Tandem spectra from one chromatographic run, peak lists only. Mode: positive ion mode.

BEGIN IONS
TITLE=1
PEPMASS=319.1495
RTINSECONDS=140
84.9582 7
144.0432 25
149.0116 9
151.0588 8
171.0986 100
172.1026 12
233.1405 11
261.1320 76
277.1328 24
302.1268 11
END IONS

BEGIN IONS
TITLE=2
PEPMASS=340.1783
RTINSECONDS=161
73.0300 43
80.0549 35
89.0600 100
91.0532 27
124.0811 25
147.0473 39
166.9399 26
185.0145 29
233.0747 31
260.1125 27
338.1781 25
340.1802 44
END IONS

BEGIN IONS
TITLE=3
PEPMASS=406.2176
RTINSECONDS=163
87.0448 2
89.0586 4
123.1181 2
133.0877 4
139.0496 2
144.0760 2
145.0486 2
202.1087 4
233.0721 2
403.2101 3
403.7146 4
406.2177 100
END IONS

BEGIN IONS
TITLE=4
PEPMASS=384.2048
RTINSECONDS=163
73.0283 21
89.0605 21
123.1118 13
145.0508 16
147.0430 22
177.1159 22
193.1337 13
202.1055 43
233.0869 16
244.0341 13
285.1831 13
295.1882 17
309.0789 15
384.2030 100
END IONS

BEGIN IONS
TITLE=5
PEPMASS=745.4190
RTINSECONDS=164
86.0961 6
622.0216 4
745.4177 100
END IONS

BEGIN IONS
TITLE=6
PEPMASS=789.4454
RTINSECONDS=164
138.0560 2
326.1627 2
622.0287 2
644.0145 2
743.4144 2
789.4435 100
END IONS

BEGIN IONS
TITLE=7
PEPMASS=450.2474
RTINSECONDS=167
73.0291 4
89.0587 15
102.0673 10
124.0810 10
133.0893 12
147.0456 9
151.0388 11
218.0992 7
450.2422 100
END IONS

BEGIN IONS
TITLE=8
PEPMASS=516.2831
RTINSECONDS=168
89.0595 1
133.0851 1
151.0401 1
166.0887 1
174.0736 1
177.1130 1
240.1081 1
343.1534 1
365.1439 1
457.1835 1
513.2758 2
513.7712 2
514.2784 1
516.2827 100
END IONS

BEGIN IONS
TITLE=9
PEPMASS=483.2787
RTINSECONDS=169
89.0589 89
110.0700 83
133.0846 64
147.0440 38
151.0394 60
156.0777 100
177.1114 70
193.1260 41
247.0561 31
420.2820 40
427.1057 30
438.2975 37
440.3093 36
466.2926 39
481.2551 44
END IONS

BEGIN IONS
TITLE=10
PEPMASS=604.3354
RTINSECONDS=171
89.0593 1
102.0699 1
133.0849 3
144.0780 1
151.0393 1
177.1129 1
601.3288 2
601.8270 1
604.3359 100
END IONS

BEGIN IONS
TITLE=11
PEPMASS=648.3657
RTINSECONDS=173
87.0459 1
89.0609 3
124.0824 1
133.0869 6
134.0912 1
144.0778 1
155.1007 1
166.0923 1
177.1146 2
645.3568 1
645.8567 1
646.3623 1
648.3651 100
END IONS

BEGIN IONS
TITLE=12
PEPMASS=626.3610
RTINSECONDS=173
89.0603 3
133.0868 4
477.9976 2
478.9946 3
540.0074 3
541.0119 10
542.0096 3
559.0220 4
622.0320 5
623.0345 100
624.0368 27
END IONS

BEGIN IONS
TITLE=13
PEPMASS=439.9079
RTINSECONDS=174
89.0602 52
90.0641 19
102.0680 34
124.0800 22
133.0889 54
134.0910 23
151.0399 100
177.1150 44
196.0951 20
202.1092 15
233.0689 28
240.1136 20
287.1492 15
331.1695 20
349.1824 19
437.2320 20
437.9036 45
439.9059 21
END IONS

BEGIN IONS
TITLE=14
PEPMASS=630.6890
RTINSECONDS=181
80.0526 12
87.0429 15
89.0591 82
102.0665 22
117.0903 9
124.0783 38
133.0847 100
134.0902 10
144.0751 45
146.0918 12
147.0442 11
155.0966 13
166.0891 28
177.1103 89
188.1016 14
190.1165 7
204.0976 17
221.1375 13
265.1614 7
437.2352 7
479.2430 8
507.2721 7
525.2851 9
596.3268 8
628.6722 35
629.0057 27
END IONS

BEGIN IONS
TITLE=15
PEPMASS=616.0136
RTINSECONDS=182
80.0538 5
89.0601 21
117.0936 5
124.0783 19
133.0840 34
137.0580 5
144.0742 12
151.0377 10
166.0882 10
175.0932 7
177.1096 16
188.1029 7
287.9433 5
322.9896 5
331.9537 6
353.9492 6
379.1130 17
393.9658 13
411.9813 5
413.0856 7
413.9751 9
431.0930 6
437.2384 6
449.0637 5
475.9965 8
477.9953 16
523.2719 5
525.2773 5
539.9996 28
558.0167 10
582.2988 6
612.2994 9
613.3146 21
613.9855 6
614.3226 15
616.0048 100
END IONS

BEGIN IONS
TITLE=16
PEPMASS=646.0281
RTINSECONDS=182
80.0561 6
87.0464 7
89.0583 28
102.0663 11
113.0606 7
124.0798 18
133.0841 36
144.0740 11
151.0348 6
155.0971 6
166.0887 12
168.1050 6
177.1106 34
188.1026 9
221.1346 18
232.1260 11
287.0854 13
293.1715 6
321.1161 5
375.1947 5
379.1110 100
380.1122 23
381.1192 8
431.0910 7
481.2522 7
525.2794 6
643.1656 6
643.3466 15
643.6777 12
644.0068 20
644.3253 5
646.0192 84
END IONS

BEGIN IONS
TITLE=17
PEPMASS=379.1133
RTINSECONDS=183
145.0455 3
147.9824 2
151.0399 2
229.0114 2
248.0342 2
289.0827 2
298.1155 1
311.1293 1
379.1130 100
END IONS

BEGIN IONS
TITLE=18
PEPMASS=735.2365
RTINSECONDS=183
379.1130 100
380.1155 23
381.1271 22
382.1310 3
733.4072 34
END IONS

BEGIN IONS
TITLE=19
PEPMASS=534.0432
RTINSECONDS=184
73.0278 22
80.0534 15
87.0455 10
89.0589 73
90.0620 6
102.0668 39
115.0751 9
117.0900 5
124.0806 37
133.0848 100
137.0593 8
144.0751 17
146.0924 15
151.0395 8
155.0986 8
166.0900 16
177.1115 52
188.1038 9
210.1126 7
221.1378 7
240.1078 5
277.0898 6
349.1806 6
437.2296 6
481.2614 6
525.2830 7
532.2856 12
534.0421 31
END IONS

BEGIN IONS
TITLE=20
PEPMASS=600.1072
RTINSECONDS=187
73.0296 16
80.0558 19
87.0456 12
89.0613 76
90.0651 4
102.0693 36
115.0791 4
117.0932 4
124.0828 39
131.0731 6
133.0878 100
134.0913 5
144.0790 18
146.0955 20
155.1023 7
159.1040 4
166.0920 16
168.1086 5
174.0765 4
175.0963 6
177.1145 48
178.1172 5
188.1058 6
221.1418 9
393.2148 4
437.2454 4
569.3201 5
598.3348 6
598.5853 5
END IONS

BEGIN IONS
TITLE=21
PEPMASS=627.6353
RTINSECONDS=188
73.0303 20
80.0564 17
87.0472 10
89.0618 64
102.0700 29
113.0619 6
117.0945 5
122.0655 4
124.0835 41
133.0892 100
144.0805 27
146.0974 18
155.1034 7
166.0938 21
168.1116 6
177.1162 48
178.1192 5
188.1091 8
190.1237 5
199.0963 4
210.1212 6
221.1431 15
254.1516 4
349.1918 8
393.2201 7
419.2338 5
437.2448 8
481.2742 9
525.3030 5
569.3316 5
595.3395 4
613.3555 5
624.0450 18
625.0461 7
END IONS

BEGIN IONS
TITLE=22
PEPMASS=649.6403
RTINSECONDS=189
73.0310 11
80.0571 10
87.0467 13
89.0622 61
90.0650 4
102.0702 32
117.0938 5
124.0833 31
131.0725 6
133.0891 100
134.0926 5
144.0804 28
146.0973 19
155.1028 8
166.0941 26
168.1107 6
175.0989 4
177.1162 51
178.1204 4
188.1074 13
190.1241 5
199.0991 4
210.1217 7
221.1430 13
232.1350 5
254.1485 4
265.1703 4
349.1904 4
393.2186 5
437.2453 6
481.2733 5
525.3011 5
569.3268 5
613.3555 6
END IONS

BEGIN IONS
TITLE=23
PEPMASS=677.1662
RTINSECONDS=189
73.0304 13
80.0567 11
87.0463 13
89.0619 63
90.0654 3
102.0700 29
111.0754 3
113.0622 4
115.0777 3
117.0937 5
124.0834 32
131.0730 7
133.0888 100
134.0923 7
144.0800 15
146.0969 17
155.1020 9
159.1047 3
166.0934 13
168.1101 5
175.0998 5
177.1160 44
178.1196 4
188.1075 7
199.1295 3
210.1206 5
221.1433 10
232.1342 4
265.1704 2
481.2719 3
525.2989 3
569.3260 2
613.3540 3
657.3806 3
675.3875 4
675.6391 6
END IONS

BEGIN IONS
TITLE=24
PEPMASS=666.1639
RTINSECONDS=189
73.0304 14
80.0568 14
87.0463 14
89.0619 71
90.0651 3
102.0699 32
111.0752 4
113.0622 3
115.0777 3
117.0935 5
124.0833 38
131.0733 6
133.0889 100
134.0928 6
144.0801 12
146.0968 19
155.1024 11
166.0935 13
168.1109 5
175.0985 5
177.1158 44
178.1201 3
188.1080 6
190.1250 3
199.1291 2
210.1203 4
221.1426 9
232.1354 3
393.2163 2
437.2455 3
525.2979 2
569.3262 3
613.3495 2
657.3780 2
664.3810 3
664.6313 5
END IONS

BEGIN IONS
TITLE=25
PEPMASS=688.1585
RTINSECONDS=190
73.0306 10
80.0565 11
87.0464 13
89.0619 56
90.0652 3
102.0700 29
111.0753 3
113.0623 3
115.0776 3
117.0936 6
124.0835 31
131.0729 7
133.0889 100
134.0922 6
144.0801 14
146.0970 16
155.1025 11
159.1050 3
166.0936 12
168.1106 6
175.0996 5
177.1159 47
178.1197 4
188.1074 7
190.1242 3
199.1298 3
210.1203 4
221.1431 11
232.1345 4
265.1703 3
525.3008 3
613.3532 2
657.3785 3
686.3960 4
686.6458 5
688.1501 51
END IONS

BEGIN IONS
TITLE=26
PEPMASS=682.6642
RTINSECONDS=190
73.0306 13
80.0564 10
87.0465 13
89.0620 63
102.0704 27
113.0634 3
117.0937 7
124.0834 31
131.0723 6
133.0888 100
134.0922 6
137.0648 3
144.0800 26
146.0974 16
155.1027 8
159.1053 4
166.0935 22
168.1111 6
175.0981 5
177.1159 53
178.1191 4
188.1071 12
190.1238 4
210.1214 7
221.1428 13
232.1340 5
254.1489 3
265.1700 3
349.1914 4
393.2178 4
437.2468 6
481.2708 5
525.3022 4
569.3275 4
613.3538 4
657.3795 5
END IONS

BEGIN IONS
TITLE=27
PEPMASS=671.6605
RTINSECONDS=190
73.0303 10
80.0577 8
87.0464 13
89.0621 66
102.0701 25
111.0757 4
113.0617 4
115.0790 4
117.0935 5
124.0833 34
131.0724 8
133.0888 100
134.0916 5
144.0800 27
146.0970 18
155.1018 9
166.0935 21
168.1105 7
175.0986 5
177.1161 46
188.1068 12
190.1239 3
210.1196 5
221.1432 12
232.1341 5
254.1482 3
349.1900 3
393.2191 4
419.2350 3
437.2456 4
481.2694 4
525.2960 4
526.3030 8
569.3276 4
613.3512 3
657.3807 4
END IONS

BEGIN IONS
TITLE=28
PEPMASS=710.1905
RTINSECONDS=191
73.0304 13
80.0566 12
87.0461 14
89.0618 67
90.0649 3
102.0697 31
111.0747 3
113.0617 4
115.0777 3
117.0934 5
124.0833 33
131.0728 7
133.0886 100
134.0919 7
137.0649 2
144.0798 15
146.0966 17
151.0416 2
155.1019 10
159.1051 4
166.0934 10
168.1101 6
175.0989 5
177.1156 45
178.1191 4
188.1071 7
190.1241 3
199.1292 3
210.1207 4
221.1425 10
232.1337 3
265.1694 3
481.2722 2
701.4045 2
708.4062 2
708.6609 4
END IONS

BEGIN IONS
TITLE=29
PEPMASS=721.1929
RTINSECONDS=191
73.0303 10
80.0563 12
87.0463 14
89.0619 60
90.0652 3
102.0697 29
111.0752 3
113.0621 4
115.0776 3
117.0932 6
124.0832 34
131.0727 8
133.0886 100
134.0919 6
144.0797 13
146.0967 19
155.1021 13
159.1044 3
166.0934 10
168.1102 7
175.0991 6
177.1157 46
178.1189 4
188.1069 7
190.1242 3
199.1295 4
210.1204 4
221.1428 11
232.1342 3
265.1692 3
393.2178 2
437.2442 3
481.2699 2
701.4046 2
719.4134 3
719.6642 4
END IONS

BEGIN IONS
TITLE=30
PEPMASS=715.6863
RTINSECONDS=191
73.0303 10
80.0565 11
87.0460 13
89.0619 61
90.0650 3
102.0698 29
113.0627 4
117.0936 8
124.0834 31
131.0730 7
133.0886 100
134.0914 5
144.0796 22
146.0967 21
155.1017 9
159.1049 3
166.0933 19
168.1102 6
175.0977 6
177.1156 50
178.1197 3
188.1070 11
190.1238 4
210.1196 6
221.1431 14
232.1339 4
254.1466 3
265.1680 4
349.1896 4
393.2180 4
437.2450 4
481.2697 3
525.2979 3
569.3222 4
613.3531 3
701.4058 4
END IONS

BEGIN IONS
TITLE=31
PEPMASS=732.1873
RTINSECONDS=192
73.0303 11
80.0565 11
87.0461 14
89.0619 62
90.0651 3
102.0698 30
111.0755 2
113.0622 4
115.0780 3
117.0930 6
124.0830 36
131.0726 8
133.0886 100
134.0919 6
144.0797 12
146.0966 19
155.1021 13
159.1047 3
166.0932 9
168.1099 7
175.0994 6
177.1157 49
178.1187 4
188.1072 6
190.1236 3
199.1295 3
210.1205 3
221.1431 11
232.1333 3
265.1705 3
730.4214 3
730.6714 3
END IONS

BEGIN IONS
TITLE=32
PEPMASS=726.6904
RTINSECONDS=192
73.0301 11
80.0565 11
87.0460 13
89.0619 64
102.0700 29
113.0626 4
117.0932 7
124.0834 30
131.0722 7
133.0886 100
134.0918 7
144.0799 23
146.0966 17
151.0422 8
155.1022 9
159.1046 3
166.0932 16
168.1102 7
175.0979 5
177.1154 51
178.1188 4
188.1069 10
190.1225 4
210.1201 5
221.1429 10
232.1342 4
265.1690 4
349.1893 3
393.2176 4
437.2439 4
481.2714 4
525.3007 3
569.3222 3
613.3521 3
657.3772 3
701.4028 3
END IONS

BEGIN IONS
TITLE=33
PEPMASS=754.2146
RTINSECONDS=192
73.0300 12
73.0665 2
80.0560 13
87.0457 15
89.0613 66
90.0645 3
102.0693 31
111.0741 2
113.0616 4
115.0768 3
117.0926 7
124.0824 34
131.0717 7
133.0879 100
134.0917 6
144.0792 11
146.0958 20
155.1011 12
159.1036 3
166.0922 10
168.1092 8
175.0986 5
177.1146 47
178.1182 4
188.1059 5
190.1224 3
199.1283 5
210.1194 3
221.1413 11
232.1331 2
265.1677 3
752.6812 3
END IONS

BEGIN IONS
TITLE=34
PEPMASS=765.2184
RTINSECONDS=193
73.0299 10
80.0561 11
87.0456 13
89.0613 56
90.0645 2
102.0693 28
111.0744 2
113.0611 4
115.0769 3
117.0927 7
124.0825 34
131.0721 7
133.0878 100
134.0915 6
144.0791 11
146.0960 20
155.1013 12
159.1037 3
166.0926 9
168.1091 7
175.0978 6
177.1148 46
178.1183 4
188.1062 5
190.1230 3
199.1282 4
210.1191 3
219.1256 2
221.1413 11
232.1328 2
265.1684 3
763.6877 3
END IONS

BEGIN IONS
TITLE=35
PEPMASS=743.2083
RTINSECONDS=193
73.0300 11
73.0664 3
80.0563 11
87.0454 13
89.0614 59
90.0646 3
102.0691 33
111.0746 3
113.0618 4
115.0767 3
117.0930 6
124.0826 39
131.0716 9
133.0879 100
134.0908 6
144.0788 10
146.0959 20
151.0422 2
155.1013 11
159.1043 3
166.0925 9
168.1103 8
175.0985 5
177.1147 46
178.1179 4
188.1045 3
190.1224 3
199.1274 4
210.1182 3
219.1248 2
221.1417 9
232.1332 2
265.1677 2
741.6747 2
END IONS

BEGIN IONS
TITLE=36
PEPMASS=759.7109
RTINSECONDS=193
73.0299 9
80.0559 11
87.0455 13
89.0613 59
102.0693 27
111.0747 3
113.0611 4
117.0926 7
124.0825 32
131.0720 8
133.0877 100
134.0912 5
144.0790 20
146.0961 19
155.1010 10
159.1043 3
166.0923 16
168.1096 8
175.0985 5
177.1147 44
178.1185 4
188.1060 10
190.1229 4
199.1285 3
210.1198 4
221.1413 10
232.1319 4
254.1456 2
265.1690 3
331.1777 2
349.1880 2
393.2137 2
525.2994 2
569.3207 3
701.4043 3
745.4304 3
END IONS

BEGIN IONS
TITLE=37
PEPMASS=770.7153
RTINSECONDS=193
73.0299 10
80.0559 10
87.0457 14
89.0614 61
90.0644 3
102.0691 28
113.0610 5
117.0925 6
124.0825 34
131.0717 8
133.0878 100
134.0902 6
144.0791 18
146.0959 18
155.1010 10
159.1040 3
166.0926 13
168.1095 7
175.0980 5
177.1144 50
178.1180 4
188.1057 9
190.1224 4
199.1284 4
210.1195 6
221.1414 11
232.1332 3
254.1470 3
265.1692 3
331.1748 2
349.1874 2
393.2163 3
437.2442 3
481.2679 3
613.3467 3
657.3750 2
END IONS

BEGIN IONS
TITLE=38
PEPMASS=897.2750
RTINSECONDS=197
73.0277 6
80.0540 7
87.0433 13
89.0589 53
90.0621 3
102.0664 21
113.0580 5
115.0739 3
117.0899 9
124.0791 28
131.0685 8
133.0842 100
134.0873 6
144.0748 13
146.0918 20
155.0970 12
157.0836 3
159.0991 4
161.1151 3
166.0879 10
168.1048 8
175.0936 8
177.1097 48
178.1124 4
188.1003 8
190.1178 4
199.1226 5
210.1134 4
219.1187 3
221.1351 12
232.1265 4
265.1608 4
309.1852 3
895.7446 3
END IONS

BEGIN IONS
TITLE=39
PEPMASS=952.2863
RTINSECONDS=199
73.0266 5
80.0522 5
87.0418 14
89.0574 52
102.0647 18
113.0568 5
115.0720 4
117.0871 9
124.0770 25
131.0661 8
133.0819 100
134.0855 6
144.0726 16
146.0893 19
155.0943 11
157.0813 3
159.0974 4
161.1124 3
166.0850 15
168.1019 9
175.0908 8
177.1071 53
178.1098 5
188.0980 12
190.1143 4
199.1195 5
201.1051 3
210.1099 6
219.1143 3
221.1315 15
232.1228 5
254.1336 3
265.1560 5
309.1812 3
950.5094 3
950.7603 6
END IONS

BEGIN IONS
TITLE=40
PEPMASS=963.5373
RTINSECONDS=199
73.0265 4
80.0526 5
87.0416 12
89.0574 51
102.0648 16
113.0564 7
115.0720 4
117.0879 10
124.0768 25
131.0663 8
133.0820 100
134.0853 7
144.0727 17
146.0893 18
155.0947 10
157.0806 4
159.0975 4
161.1129 3
166.0851 15
168.1017 9
175.0908 7
177.1069 54
178.1104 5
188.0973 11
190.1144 5
199.1193 5
210.1101 8
219.1150 3
221.1320 17
232.1230 6
254.1358 4
265.1562 6
309.1805 3
961.5129 4
961.7662 8
962.0138 7
END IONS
